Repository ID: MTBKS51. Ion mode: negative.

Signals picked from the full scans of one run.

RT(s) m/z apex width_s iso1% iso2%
743 102.906 7.3e0 3 - -
743 368.975 5.1e0 4 - -
744 144.903 8.1e0 4 - -
744 164.838 1.8e1 3 - -
744 178.979 9.8e0 3 - -
744 112.979 6.1e0 8 - -
745 127.869 1.8e1 11 - -
745 103.915 8.1e0 3 - -
745 153.876 8.1e0 4 - -
745 125.874 2.2e1 10 - -
746 163.851 7.3e0 4 - -
746 125.871 2.1e1 7 - -
746 102.947 1.6e1 23 - -
747 136.874 2.0e1 5 - -
748 141.873 8.2e0 4 - -
748 485.286 3.6e1 7 - -
748 339.198 8.1e0 6 - -
748 216.855 4.1e0 6 - -
749 129.865 8.1e0 3 - -
749 101.936 6.1e0 8 - -
749 159.862 8.1e0 5 - -
749 368.972 4.7e0 4 - -
750 206.968 1.1e1 6 - -
750 143.865 9.1e0 9 - -
750 137.007 3.7e1 19 - -
750 199.803 3.2e1 23 - -
750 405.272 1.6e1 4 - -
750 120.898 4.1e0 4 - -
751 153.866 6.5e0 4 - -
751 157.864 5.1e0 5 - -
752 162.837 4.4e1 4 - -
752 151.872 7.1e0 4 - -
752 117.930 2.0e1 4 - -
752 486.282 1.8e1 6 - -
752 518.961 7.1e0 4 - -
753 195.809 4.9e1 5 - -
753 182.865 9.3e0 9 - -
753 309.172 7.1e0 4 - -
753 112.981 5.5e0 4 - -
754 125.876 2.0e1 5 - -
754 279.158 1.0e1 7 - -
754 118.927 8.1e0 3 - -
754 113.922 8.1e0 5 - -
755 127.872 1.9e1 5 - -
756 162.986 1.0e1 5 - -
756 405.270 2.0e1 5 - -
756 164.833 1.6e1 6 - -
756 161.863 1.1e1 4 - -
756 312.748 7.1e0 5 - -
756 325.176 6.1e0 4 - -
757 174.831 3.0e1 5 - -
757 102.951 9.2e0 4 - -
758 180.863 1.1e1 4 - -
759 195.813 4.7e1 6 - -
759 160.838 3.5e1 5 - -
759 486.284 2.0e1 4 - -
759 114.938 1.2e1 8 - -
759 206.826 9.1e0 6 - -
761 162.978 8.1e0 6 - -
761 118.901 7.1e0 7 - -
761 171.836 5.1e0 3 - -
762 117.926 1.9e1 9 - -
762 138.868 1.6e1 3 - -
762 118.997 7.1e0 6 - -
762 151.867 6.1e0 6 - -
762 161.869 1.1e1 8 - -
762 129.868 5.1e0 5 - -
763 100.933 2.5e1 6 - -
763 306.714 6.1e0 4 - -
763 320.719 6.1e0 5 - -
763 137.008 3.1e1 15 - -
763 128.883 3.0e0 6 - -
764 199.803 3.3e1 7 - -
764 164.838 1.7e1 18 - -
764 250.141 6.7e0 5 - -
765 112.983 6.1e0 5 - -
765 127.871 1.4e1 4 - -
765 221.841 6.1e0 6 - -
766 311.167 4.4e1 22 - -
766 118.930 8.1e0 9 - -
767 161.864 1.2e1 2 - -
767 316.724 1.1e1 3 - -
768 160.841 4.3e1 14 - -
768 199.806 3.6e1 4 - -
768 102.953 9.4e0 5 - -
769 163.846 1.3e1 4 - -
769 178.973 8.1e0 3 - -
769 128.928 7.1e0 4 - -
769 171.826 6.1e0 4 - -
769 102.941 6.1e0 3 - -
769 143.866 4.1e0 4 - -
771 117.927 2.6e1 9 - -
771 299.259 1.4e1 3 - -
771 159.872 1.3e1 6 - -
771 125.926 7.1e0 6 - -
771 100.932 2.7e1 4 - -
771 112.987 6.1e0 3 - -
772 183.009 1.1e1 7 - -
772 178.867 9.1e0 9 - -
772 118.926 9.1e0 7 - -
